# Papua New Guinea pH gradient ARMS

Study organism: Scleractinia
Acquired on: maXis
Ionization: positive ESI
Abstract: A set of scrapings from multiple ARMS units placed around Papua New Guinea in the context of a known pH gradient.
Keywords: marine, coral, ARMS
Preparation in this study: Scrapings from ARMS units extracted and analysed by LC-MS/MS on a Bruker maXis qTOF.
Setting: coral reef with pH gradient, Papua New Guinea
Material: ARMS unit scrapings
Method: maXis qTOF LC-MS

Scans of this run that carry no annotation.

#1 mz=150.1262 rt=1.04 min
# M/Z	I
137.0843	8.83
136.1053	41.28
135.1035	100.00
134.9299	11.70
134.0955	75.73
133.0162	12.14
121.0724	10.60
121.0089	10.60
120.0786	10.38
119.0683	13.90
108.0851	8.39
107.0716	11.04

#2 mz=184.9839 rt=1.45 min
# M/Z	I
174.9661	10.30
164.9011	8.80
150.9685	14.07
150.9509	7.54
140.9590	14.07
135.9700	12.31
128.9624	13.82
126.9647	27.88
125.9398	16.83
125.1615	6.53
120.9801	14.58
119.9644	10.80
118.9648	13.56
118.9442	13.82
117.9738	11.05
116.9703	14.32
115.9700	12.56
112.9593	12.82
101.9493	100.00
100.9566	12.31
98.9653	6.78

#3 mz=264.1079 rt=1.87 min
# M/Z	I
234.9364	9.78
229.2847	4.63
223.0920	8.40
221.0930	4.29
214.8785	4.97
188.9753	9.27
183.9020	10.12
175.0798	8.40
161.0726	6.17
153.9175	14.75
151.0770	29.15
150.0765	100.00
140.9158	4.12
137.0260	6.35
134.9410	8.75
133.0506	7.20
130.9380	12.01
123.0667	8.06

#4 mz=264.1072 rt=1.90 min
# M/Z	I
246.9275	5.91
237.9260	10.14
230.9148	6.42
210.9232	5.58
198.9555	7.26
178.0415	7.77
171.9287	6.59
162.0718	8.45
152.0319	6.76
151.0781	9.80
150.0760	100.00
148.0632	8.61
135.0459	2.70
133.0482	10.30
123.0641	9.63
121.9893	4.05
119.0291	8.45
119.0096	9.12

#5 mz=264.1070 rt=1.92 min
# M/Z	I
252.9492	7.82
237.9349	6.32
234.9360	6.16
219.0995	6.32
208.8758	5.71
203.9237	10.68
196.9140	8.87
192.0929	8.72
188.9203	6.46
184.9097	5.26
180.9073	11.88
179.0837	3.46
170.9591	8.27
162.9260	9.63
162.0765	6.77
154.8940	6.46
151.0840	25.12
150.0760	100.00
148.9871	6.77
148.0605	8.12
146.0550	6.46
144.0011	6.32
141.0620	9.33
133.0492	4.81
131.0015	13.99
107.0569	9.92
104.9751	6.02

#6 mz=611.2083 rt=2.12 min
# M/Z	I
594.3082	11.41
500.9175	13.21
486.8266	12.01
482.4060	5.11
470.4989	10.81
466.3724	22.83
458.4338	7.51
456.8457	5.71
455.9359	10.51
422.9207	20.42
422.8429	7.51
421.9839	12.01
407.4104	6.91
385.2370	13.51
380.9171	19.21
371.9128	19.82
333.8635	11.41
324.9956	8.71
324.8808	12.61
319.8710	5.71
319.1275	12.31
319.0351	6.30
319.0102	7.51
318.1035	24.02
317.0985	100.00
145.0541	7.51

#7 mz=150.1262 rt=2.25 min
# M/Z	I
150.1227	11.55
136.1094	14.39
135.1034	100.00
134.9419	23.82
134.0954	22.64
120.0968	14.86
120.0791	14.62

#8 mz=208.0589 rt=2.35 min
# M/Z	I
197.9826	20.40
197.0080	18.42
193.9887	51.32
190.9986	28.30
187.0269	19.74
186.0619	21.72
183.0285	17.76
175.9735	18.75
175.0692	25.00
169.0129	26.32
167.9747	33.23
165.9945	19.74
163.9929	26.64
161.9755	19.08
161.0648	17.76
160.1066	19.08
160.0512	21.39
157.0092	19.08
155.0800	19.08
152.9830	18.09
152.9535	22.03
146.0528	20.73
141.0362	23.02
139.0180	22.36
135.9773	19.74
128.0031	23.02
127.0256	23.35
107.0484	100.00

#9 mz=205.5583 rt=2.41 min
# M/Z	I
199.0790	17.52
187.0759	14.20
187.0316	14.50
183.9828	14.50
181.0415	19.64
179.0005	18.13
174.9612	13.89
173.0081	16.92
169.0203	18.43
167.0037	17.22
166.9705	15.41
164.0362	17.52
154.0260	21.14
151.9779	16.61
151.0054	19.93
148.0244	22.96
147.0478	18.73
145.0204	19.34
136.9863	15.41
131.0495	13.89
127.0054	27.78
124.9891	13.29
120.0605	14.81
119.0856	12.99
114.9715	17.52
114.9480	16.92
112.9934	16.92
107.0495	100.00

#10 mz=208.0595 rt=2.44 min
# M/Z	I
194.9948	28.74
193.9839	18.35
188.9177	11.47
185.0100	14.22
183.0284	8.56
182.9799	8.41
181.9906	17.13
177.1238	11.16
175.0755	8.41
171.0764	8.41
170.0367	7.95
168.0148	8.41
166.9996	10.24
165.9893	7.95
161.0194	10.55
160.9879	8.41
158.0232	8.11
148.9921	9.33
147.9856	8.56
147.0205	11.62
145.0132	17.58
141.0385	10.40
139.0085	10.86
127.0031	9.78
109.1032	8.56
107.0487	100.00
106.9788	7.95
98.9749	9.78

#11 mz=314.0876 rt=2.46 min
# M/Z	I
274.9084	24.89
271.0055	30.88
270.9105	29.96
266.9906	23.50
251.0498	25.34
249.0463	25.81
246.8995	23.50
233.0307	27.66
232.9578	23.50
227.0237	27.66
226.0027	24.43
215.0214	31.79
213.1229	22.58
201.0299	23.05
191.0796	38.72
189.0756	25.34
175.0324	26.73
171.0677	27.20
171.0427	36.87
159.1110	23.50
159.0759	25.34
159.0257	32.25
157.0567	25.81
121.0242	30.42
108.0561	24.43
107.9651	30.88
107.0496	100.00
107.0324	24.43

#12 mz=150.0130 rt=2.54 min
# M/Z	I
140.9062	9.02
136.1113	11.77
135.1366	10.20
135.1028	100.00
134.9395	3.73
134.0960	14.12
132.0012	6.27
122.0157	8.04
118.9661	10.78
116.9301	10.20
104.0114	11.77
99.0027	8.04
90.9859	12.74

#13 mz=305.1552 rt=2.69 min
# M/Z	I
305.1551	100.00
278.9559	11.17
277.0413	10.64
273.9263	14.62
261.1856	11.17
237.8804	11.44
234.9214	7.98
233.9494	9.58
230.9545	11.70
230.8487	6.92
226.9074	12.77
216.0267	14.10
214.8583	7.45
205.8586	7.98
204.9583	14.10
195.0924	17.29
192.0687	8.51
189.0385	8.78
165.0474	10.11
158.0136	10.37
157.9435	11.44
124.9906	11.70
119.0814	10.64

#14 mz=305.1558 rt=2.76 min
# M/Z	I
305.1582	100.00
299.8965	7.88
265.8954	9.39
238.9338	3.94
224.9057	5.45
219.9312	7.42
218.9318	2.73
211.1486	6.82
208.8759	7.57
207.9421	9.09
199.0620	6.37
198.9918	8.18
198.9048	7.57
198.0440	7.73
161.0118	7.12
150.0758	19.24
119.0377	7.42
92.0214	5.61

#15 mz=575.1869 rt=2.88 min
# M/Z	I
516.6970	14.82
463.1034	12.54
428.1719	9.69
426.0331	9.69
424.0390	12.54
422.9619	13.96
410.4250	11.96
403.7993	6.84
392.9433	20.51
384.9326	14.25
384.7998	11.40
346.9424	15.38
345.1173	12.25
321.1290	15.10
317.0956	16.24
303.8356	11.68
301.1003	9.40
300.6765	5.41
300.0901	9.40
299.0874	100.00
296.1169	9.40
293.9233	13.67
289.1625	13.11
198.0641	11.40
129.0276	13.67

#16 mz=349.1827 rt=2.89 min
# M/Z	I
349.1825	100.00
286.0035	13.42
282.9120	11.66
270.9041	19.82
259.9615	15.45
259.0734	16.91
257.9438	12.83
256.9284	7.87
250.9408	16.32
240.8826	11.08
232.9276	11.66
220.0320	13.12
217.0253	13.99
215.8717	16.32
215.0537	14.58
191.9556	15.45
131.0633	14.87
130.9289	8.45
107.0510	13.12

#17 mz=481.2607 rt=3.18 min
# M/Z	I
481.2626	100.00
479.2552	2.59
478.9503	1.73
473.8419	4.58
459.7344	2.24
450.1241	3.80
438.7416	4.06
414.9247	2.07
401.9695	3.28
394.9617	3.20
386.9734	6.13
361.3573	7.17
349.8510	5.01
338.9777	2.24
335.9578	4.49
313.2178	3.45
303.1177	3.88
298.8777	4.23
295.1425	3.63
294.7529	2.33
271.0744	1.73
261.9418	3.63
212.1246	4.49
181.0550	3.11
133.9843	5.35
121.0811	3.28
102.0556	1.73

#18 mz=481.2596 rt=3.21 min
# M/Z	I
481.2605	100.00
476.1934	8.33
437.2052	11.11
416.9668	15.17
408.9469	12.82
392.8292	6.84
390.8554	7.26
385.0382	10.47
370.1920	13.24
366.0070	7.69
362.0087	12.39
342.0298	12.61
341.2316	7.05
336.9036	9.61
326.2638	9.83
324.2287	7.26
315.0135	7.90
310.8907	10.04
233.1130	14.10
225.8863	11.32
224.9302	9.19
211.0942	10.89
180.9240	6.84
178.9964	14.32
177.0633	8.76
162.0493	14.10
141.0507	9.83
118.9772	7.05

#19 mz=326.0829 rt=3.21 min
# M/Z	I
299.0432	11.50
296.8960	11.50
291.3293	14.00
290.7555	12.25
274.9022	11.50
271.9371	15.00
262.9189	8.25
262.8705	16.75
244.9149	10.25
237.9449	11.00
226.9045	10.25
221.0459	8.00
220.9631	14.00
220.0425	15.25
218.0205	10.50
201.0781	13.00
200.9624	12.50
192.1874	8.25
191.0148	23.75
184.0777	11.25
158.9958	14.25
138.0578	10.75
132.9269	10.75
131.0042	16.00
124.0756	16.25
108.0527	14.75
107.0490	100.00
95.0822	13.50

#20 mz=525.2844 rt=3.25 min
# M/Z	I
463.2401	58.84
461.1735	73.52
455.0141	92.66
451.8315	100.00
432.9951	44.12
432.9289	50.00
431.8529	73.52
426.0000	69.14
422.8265	54.42
389.9230	70.60
384.9128	67.64
383.9294	97.08
371.3143	79.40
367.1497	83.82
362.9517	45.60
354.9093	58.84
347.1128	79.40
342.8580	77.94
338.1207	82.36
314.1342	60.30
304.0054	55.88
301.0043	63.22
279.1717	76.48
227.0897	66.18
218.9203	60.30
206.0069	73.52
185.1943	83.82

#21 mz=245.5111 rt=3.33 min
# M/Z	I
237.1163	14.82
231.0267	15.64
230.0040	18.60
227.0270	38.55
209.0106	21.02
192.9162	15.10
190.9942	23.18
189.9258	16.44
187.9589	16.71
186.9561	100.00
184.9581	55.81
184.0099	18.32
179.0014	14.55
177.0391	18.05
155.0007	15.10
152.0466	15.10
145.9566	16.44
143.0238	16.98
141.0315	13.75
140.0029	13.21
137.9968	14.28
127.0413	14.82
125.9959	14.01
112.9871	16.98
110.9780	20.75
109.0305	18.05
107.0474	16.44
100.9868	16.17

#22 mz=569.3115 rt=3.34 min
# M/Z	I
569.3148	100.00
476.7833	12.27
469.9462	15.27
460.8228	24.85
448.9929	9.28
444.8612	12.57
443.9550	9.58
442.2792	15.56
439.1415	13.17
432.9700	15.87
431.9808	15.56
430.9804	11.08
420.7948	15.87
418.0965	16.47
412.9524	11.68
412.1803	9.28
396.0102	13.48
374.3922	14.37
373.0226	10.48
324.9021	12.57
321.1285	17.07
292.9275	13.77
253.0446	15.27
234.0707	17.37
213.0734	14.37
186.9527	16.47
158.9654	12.57
107.0551	14.67

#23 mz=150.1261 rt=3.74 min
# M/Z	I
150.1261	12.60
139.0581	4.64
137.1147	3.79
136.1047	12.72
135.1048	100.00
134.8450	3.06
134.0953	44.02
124.0135	5.87
122.0951	6.73
121.0834	5.26
120.0795	29.10
117.0660	5.01
107.0861	5.38
107.0696	6.11
106.0793	4.89
106.0629	5.38
103.0492	6.11
91.0538	6.36

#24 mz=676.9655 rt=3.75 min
# M/Z	I
676.9681	100.00
674.9684	48.83
659.8113	10.57
550.9216	10.57
534.9326	13.61
533.9183	11.27
531.9311	11.51
530.9293	11.27
491.8988	11.04
490.9043	24.65
488.8979	15.49
487.9343	13.15
486.9022	23.71
467.2500	15.97
454.8600	10.33
453.2079	11.04
453.0850	11.27
385.1279	11.04
357.2305	10.33
323.1472	9.86
309.1700	12.92
301.8165	13.15
299.8455	11.51
278.8462	13.38
263.0705	11.97
262.9253	12.21
210.0424	20.19
209.0396	15.49

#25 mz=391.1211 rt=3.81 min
# M/Z	I
391.1211	100.00
349.1078	14.01
336.8188	10.21
334.0803	14.18
333.0829	12.98
332.0836	52.25
320.0795	20.59
319.0769	18.16
318.0706	24.74
309.3479	12.11
307.0582	11.77
306.0628	14.01
305.0573	39.45
304.0852	15.22
296.8850	10.38
290.0768	24.74
289.0842	17.13
282.9048	10.03
272.0792	10.03
271.1068	19.90
257.0962	30.62
250.9498	11.24
246.0962	10.72
202.9247	10.21
200.9479	10.55
181.0494	10.03
158.9929	10.55
125.0193	11.24

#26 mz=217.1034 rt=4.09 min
# M/Z	I
215.1468	12.71
203.0694	9.94
191.0134	10.13
190.0081	10.86
189.0145	17.31
188.0155	100.00
171.0869	10.50
161.0220	10.50
161.0018	12.52
160.0201	36.08
156.9607	10.50
136.9817	14.18
136.9258	9.39
135.9262	12.89
135.0275	8.65
134.0579	10.50
134.0049	9.58
133.0064	9.94
128.9867	10.50
128.0459	9.02
123.0070	9.39
117.0679	12.89
116.0487	27.44
114.0345	14.00
112.9892	11.60
110.9843	10.31
106.0282	18.04
102.0153	11.97

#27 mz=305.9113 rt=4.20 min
# M/Z	I
293.0980	57.60
289.1725	46.22
281.8250	43.21
274.9349	39.41
271.0645	40.92
268.8867	28.04
266.9094	31.07
261.0760	33.34
253.1682	28.04
251.0920	41.68
243.0340	27.29
240.9318	36.38
239.0757	41.68
238.0368	100.00
233.1127	37.14
224.8523	29.56
208.0372	16.67
195.0561	43.21
190.0850	39.41
189.0629	47.75
186.1001	15.15
167.0682	34.87
164.0746	46.99
147.1131	13.65
127.1109	36.38
112.0815	29.56
109.0984	39.41
101.9551	41.68

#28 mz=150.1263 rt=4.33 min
# M/Z	I
150.1262	9.54
148.1142	6.33
137.8567	2.29
136.1067	22.29
135.1028	100.00
134.0954	64.31
133.0863	5.96
122.0955	10.55
121.0802	6.05
120.9542	5.14
120.0800	27.98
119.0683	2.57
118.0628	4.86
117.0616	5.96
116.9303	4.04
115.0570	4.31
110.9718	3.67
108.9018	3.30
107.0699	4.40
106.0629	2.75
104.0496	3.58
94.0691	6.60

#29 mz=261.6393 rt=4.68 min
# M/Z	I
254.2085	40.00
253.1994	44.00
244.1296	98.37
236.9393	40.80
231.1363	100.00
213.1197	62.41
211.1552	39.20
210.0975	52.00
206.1217	47.18
204.1008	48.00
198.9785	41.59
195.1066	50.41
186.0733	50.41
178.9487	40.00
176.0876	61.59
172.0023	47.18
160.9265	40.00
156.0312	40.00
147.1062	44.78
145.0952	40.80
133.0987	49.59
131.9948	53.59
121.0989	42.41
113.9838	42.41
107.0821	47.18

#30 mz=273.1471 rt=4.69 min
# M/Z	I
271.1870	31.32
270.0961	25.32
262.1461	25.00
253.1345	66.75
244.1306	100.00
236.1190	23.41
235.1223	67.38
231.1413	70.26
222.1310	78.17
219.1005	25.95
213.1252	49.68
211.1064	34.18
204.1243	71.19
168.0886	24.37
150.0073	28.81
119.0821	23.73
113.9846	25.00
109.1011	30.69
107.0879	55.37
91.0531	43.36

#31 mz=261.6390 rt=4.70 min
# M/Z	I
244.1248	74.16
237.0776	70.70
227.1746	100.00
224.9305	58.65
214.9832	62.05
212.9462	77.57
212.9114	94.81
207.2347	27.59
206.0474	70.70
205.0687	82.76
192.9388	58.65
189.1072	91.40
189.0853	94.81
187.0873	72.43
172.0858	62.05
159.1140	75.89
158.9935	77.57
155.0012	82.76
149.0116	94.81
135.0048	75.89
107.0801	93.13

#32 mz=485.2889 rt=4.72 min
# M/Z	I
485.2834	84.23
470.2929	68.41
431.3206	59.23
421.8378	51.32
421.4455	73.68
413.2812	67.09
404.3481	82.91
379.1101	84.23
362.8920	48.68
358.1382	77.64
344.8998	100.00
342.1996	84.23
339.4110	76.32
339.2680	59.23
336.1227	67.09
311.0420	57.91
296.9444	55.27
288.9262	73.68
285.0783	65.77
281.9660	61.87
278.9829	81.59
256.1320	65.77
206.9340	55.27
192.0745	64.45
185.0350	53.96
173.0768	82.91
167.1071	67.09
143.1051	61.87

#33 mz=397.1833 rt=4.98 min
# M/Z	I
397.1813	100.00
395.2229	11.52
371.2608	17.74
357.0912	16.13
348.1594	8.06
333.2384	14.98
316.1977	12.45
315.9677	12.21
311.1404	11.75
305.1343	10.83
304.8424	12.90
304.1582	10.14
285.1761	9.45
276.9218	11.75
274.9680	7.37
274.9086	7.37
258.9324	11.98
252.8929	7.84
249.1846	12.45
246.9153	10.37
245.1235	14.98
240.9103	8.06
236.9940	12.45
228.0449	9.22
201.0526	10.37
187.1060	13.37
186.9944	10.83
173.0555	9.91

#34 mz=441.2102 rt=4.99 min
# M/Z	I
441.2039	100.00
439.2629	12.07
418.8827	12.52
400.2159	10.68
393.0932	12.07
385.1434	10.21
381.2164	8.82
379.2760	11.37
360.3555	9.75
357.1777	9.98
355.1608	12.76
323.0827	8.36
296.8821	14.84
293.9813	11.60
271.1072	14.38
264.0785	9.28
244.9179	11.37
243.0899	10.44
231.9050	12.30
224.9031	11.60
222.8989	11.83
209.1381	8.12
193.0794	8.12
187.1469	9.75
168.9281	12.07
166.0870	8.59
133.0966	15.08
107.0490	11.37

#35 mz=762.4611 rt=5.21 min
# M/Z	I
746.4438	41.48
745.4424	70.31
719.1050	8.61
651.1348	9.84
647.7925	9.31
609.8283	8.61
603.3533	14.06
545.0939	10.02
536.7760	10.72
505.8704	9.67
497.0152	8.61
495.9243	8.61
488.9772	9.31
478.2502	9.14
424.8473	8.61
356.9075	9.14
324.9209	8.79
288.9191	9.31
266.9131	8.44
266.1788	8.26
238.9347	12.30
226.1288	11.25
198.1305	12.13
197.1333	18.10
196.1308	100.00
167.0273	8.26
148.1047	12.13
141.0508	8.97

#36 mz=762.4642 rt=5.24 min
# M/Z	I
762.4692	15.61
748.4362	5.69
747.4540	14.48
746.4493	16.75
745.4468	13.17
718.4702	6.83
693.2603	9.11
662.0634	6.34
628.8218	8.94
603.3624	8.13
591.1793	5.69
571.3442	5.85
556.6970	8.94
522.3544	9.43
500.9185	6.99
497.0951	7.15
482.8223	7.32
482.7830	7.64
442.8791	7.48
389.8806	5.53
376.9121	10.73
373.0390	7.64
301.0809	10.41
288.9125	9.11
197.1342	17.40
196.1615	11.22
196.1327	100.00
186.9838	11.54

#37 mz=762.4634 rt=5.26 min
# M/Z	I
760.3445	17.46
746.4365	17.46
745.4249	38.89
727.4041	14.28
717.4653	11.11
707.5577	19.84
672.5489	11.11
671.2747	14.82
637.5184	15.34
614.9582	13.76
604.3652	11.90
603.3604	17.20
601.4902	12.70
547.9442	14.55
449.3427	15.08
409.2317	12.70
408.2419	16.41
390.2252	14.03
384.8850	12.96
370.0417	14.82
339.3034	14.55
337.1183	12.96
321.2852	13.23
309.2079	15.34
294.9404	12.17
287.2294	12.96
197.1320	14.55
196.1308	100.00

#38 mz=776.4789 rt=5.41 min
# M/Z	I
776.4858	15.76
762.4316	11.58
760.4821	13.50
759.4534	24.44
755.3428	13.50
660.0607	13.50
654.8658	16.08
648.7585	14.47
570.8242	14.47
547.8605	14.79
523.7729	14.47
507.3248	12.87
480.8943	13.18
453.2537	13.83
436.8714	14.79
421.2112	16.08
418.9881	19.93
406.8519	10.93
386.1864	24.12
362.9249	18.01
336.9284	13.18
294.9303	13.50
288.9150	13.18
261.1626	12.54
225.1166	20.90
210.1501	19.93
197.1294	13.18
196.1313	100.00

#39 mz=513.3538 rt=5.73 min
# M/Z	I
513.3560	100.00
493.2863	5.40
473.3403	8.11
467.3580	8.39
451.1473	6.26
429.2974	5.40
428.3248	6.40
425.2043	5.26
421.8866	7.68
393.8162	9.67
370.9316	6.83
336.0204	9.67
332.0483	7.54
331.0916	6.68
310.8909	5.55
300.1112	5.12
296.9031	7.26
260.1736	8.53
250.9127	8.11
246.8625	5.69
232.9218	7.26
231.0394	6.97
196.1281	7.26
175.9581	6.97
169.0706	5.69
158.9608	6.54
124.1112	6.54
116.0048	5.83

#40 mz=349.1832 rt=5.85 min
# M/Z	I
349.1822	100.00
332.2791	13.32
331.1354	14.79
281.0411	12.43
266.2862	14.79
263.1227	9.77
254.0183	10.36
249.8611	14.20
238.8672	14.50
217.1020	15.38
214.1649	14.20
213.0451	12.13
197.9105	17.46
193.0577	11.24
179.1006	13.90
175.9161	17.46
173.1370	15.98
167.0352	13.32
158.0914	14.20
135.1297	10.06
135.0788	33.42
133.1015	18.35
131.0841	12.72
128.0802	12.43
127.0664	13.61
108.0523	12.72
107.0489	31.05
105.0755	23.96

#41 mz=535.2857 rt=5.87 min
# M/Z	I
535.2876	100.00
533.3886	6.59
493.8822	6.88
477.1704	6.14
441.1794	5.69
439.1751	6.59
436.3228	8.23
430.8773	5.84
430.1382	6.14
426.5095	6.14
422.7979	8.08
422.2210	5.99
417.0963	7.48
401.2236	6.59
391.1146	7.04
370.2144	8.23
344.9839	8.98
315.1826	7.34
298.8914	6.88
297.0397	7.34
291.1828	5.99
262.9283	6.74
256.2619	6.14
247.1654	8.53
224.1008	7.78
221.1078	7.78
203.0497	7.34
173.0711	10.18

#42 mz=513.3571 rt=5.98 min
# M/Z	I
513.3558	100.00
511.3001	2.38
402.0452	2.17
391.1933	3.78
384.2648	2.59
382.0677	3.05
381.0869	3.31
381.0588	2.28
353.0483	2.80
349.1142	3.21
349.0323	3.62
342.0735	3.47
340.8415	2.95
338.0292	2.07
337.0310	2.85
335.0682	3.47
322.0544	2.48
309.1452	2.17
289.8835	2.54
287.0240	2.28
276.0612	4.76
240.8700	2.12
230.0628	3.21
210.1465	2.80
190.0603	2.85
181.0549	1.97
121.1030	2.23
112.0519	2.48

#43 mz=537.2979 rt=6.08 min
# M/Z	I
537.3042	100.00
534.3522	14.50
521.3574	12.08
502.2009	13.29
495.2630	11.48
427.7268	12.38
409.2240	17.52
403.1033	17.82
381.2006	13.60
377.2706	12.68
375.2419	24.48
353.2876	11.48
350.8528	17.52
338.8969	12.99
336.2531	12.08
324.8824	13.89
321.2106	15.10
269.1999	12.38
262.9169	33.23
256.2618	12.38
254.0682	13.29
225.0820	14.50
215.1702	14.81
178.1053	12.38
171.1155	18.73
137.0563	20.85
107.9630	14.50
107.0798	13.29

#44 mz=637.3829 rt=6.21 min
# M/Z	I
605.8297	7.40
536.1309	8.57
525.1648	8.91
510.2444	7.90
504.8344	13.61
477.8326	8.57
451.0418	7.23
437.2223	8.07
421.0533	8.23
407.0539	10.42
373.2352	8.40
367.2459	7.23
363.1953	7.73
350.8874	7.56
319.1922	7.73
308.1690	9.58
307.1965	7.90
307.1639	14.45
291.1895	8.40
290.1577	18.99
289.1523	100.00
287.2068	9.75
287.1326	7.40
282.9359	8.74
278.9098	10.42
252.1628	8.23
233.0925	13.95
220.9308	7.40

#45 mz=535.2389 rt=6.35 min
# M/Z	I
532.3254	10.11
496.1848	10.11
490.2269	7.82
452.3435	10.88
403.1434	10.69
397.2827	7.25
392.2056	8.40
392.1348	9.16
391.1173	27.10
390.1128	100.00
375.0821	11.26
361.3837	7.25
358.1496	8.40
345.1799	8.20
336.2605	9.54
332.9477	8.20
331.0762	13.35
319.0635	7.64
318.0682	18.51
316.0691	18.90
293.1627	10.50
293.0843	8.97
272.0714	7.64
269.2032	8.01
262.9351	7.25
261.0663	8.01
236.1582	10.50
180.1002	11.26

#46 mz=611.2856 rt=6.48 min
# M/Z	I
611.2852	100.00
569.3147	14.06
568.3047	45.63
565.2840	25.00
545.2844	14.69
539.2611	15.62
538.2485	22.50
528.8470	15.00
509.1075	14.69
475.2995	19.37
466.2702	14.69
465.2179	17.19
448.2521	17.50
385.9099	16.87
371.1540	18.13
361.1537	13.75
356.9150	16.25
348.2676	17.19
344.1608	17.19
324.8922	21.25
289.1561	15.00
287.2000	13.75
285.1933	16.56
282.9057	17.50
230.9033	16.56
227.1385	19.07
135.0001	15.31
107.9653	16.56

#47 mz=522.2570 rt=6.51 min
# M/Z	I
522.2592	83.50
507.2502	8.64
506.2489	63.77
505.3329	8.10
505.2491	34.33
504.3978	6.82
504.2494	100.00
487.2707	6.61
485.1906	5.86
464.2263	6.93
463.2363	5.86
447.2253	6.61
446.2234	7.46
445.2524	7.57
444.2310	14.82
437.2363	8.21
436.2410	49.68
435.9367	5.97
435.2461	20.25
434.2419	86.38
427.2607	6.08
426.2616	13.54
420.3629	6.50
409.2494	10.66
408.2526	14.39
376.2976	6.18
264.9137	6.08
134.9652	6.40

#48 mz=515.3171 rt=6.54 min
# M/Z	I
515.3163	100.00
513.2705	17.19
508.8279	20.63
444.3956	15.62
406.2622	17.50
384.8445	17.81
381.2278	15.62
373.3457	17.19
373.1996	13.75
360.8768	15.00
353.3064	15.00
349.0100	15.00
337.8023	11.88
328.8278	19.07
327.8181	29.69
317.2158	12.82
317.1714	19.37
315.1897	14.38
287.1487	14.69
279.1650	13.44
278.1627	12.82
229.0828	20.31
215.1265	11.88
188.9179	15.31
176.0660	18.75
175.9498	16.87
161.0575	12.50
158.9604	11.25

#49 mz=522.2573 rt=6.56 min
# M/Z	I
522.2551	21.94
506.2458	11.99
505.2485	16.32
504.4093	14.28
504.2405	100.00
485.3701	11.22
477.1577	13.01
463.2506	13.77
444.2299	21.42
437.3297	12.24
436.2431	23.22
435.2391	21.42
434.2403	63.28
427.2704	12.76
426.2599	31.88
408.2587	12.76
404.3354	11.48
370.4559	15.31
359.2231	11.22
354.8908	11.99
354.2125	11.99
332.2546	13.77
318.2323	16.58
307.2343	13.53
229.9362	14.79
205.0797	16.83
118.0520	16.08
107.9652	14.03

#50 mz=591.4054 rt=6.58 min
# M/Z	I
591.4079	100.00
589.3256	20.07
589.2795	14.33
588.3668	15.60
569.0919	14.65
546.8568	14.01
469.1844	23.57
459.2407	21.02
454.8625	14.01
448.7708	15.60
410.1521	16.56
368.1759	19.42
367.0820	14.65
365.1399	14.01
352.9035	14.01
338.0484	15.28
336.2213	14.65
315.0740	12.74
303.9229	16.56
296.8313	24.52
292.9352	20.07
288.9262	22.61
281.0945	15.60
264.9433	14.01
195.0677	19.42
180.9243	16.88
147.0821	17.83
128.9555	18.47

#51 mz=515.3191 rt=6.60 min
# M/Z	I
515.3198	100.00
455.0947	7.55
454.3732	7.98
454.3265	6.70
454.2968	6.84
453.2921	14.53
450.2548	7.69
414.1950	7.84
386.8400	7.26
377.1547	6.27
362.0801	14.67
355.2805	8.40
353.2624	9.69
352.9136	6.56
352.7043	6.41
341.1943	8.26
339.1534	8.26
331.1633	8.54
330.9315	8.26
328.0091	7.69
308.9212	6.27
262.1639	6.12
255.1162	6.12
222.9374	7.55
215.0009	10.40
193.0848	6.12
185.0345	5.98
173.0789	6.56
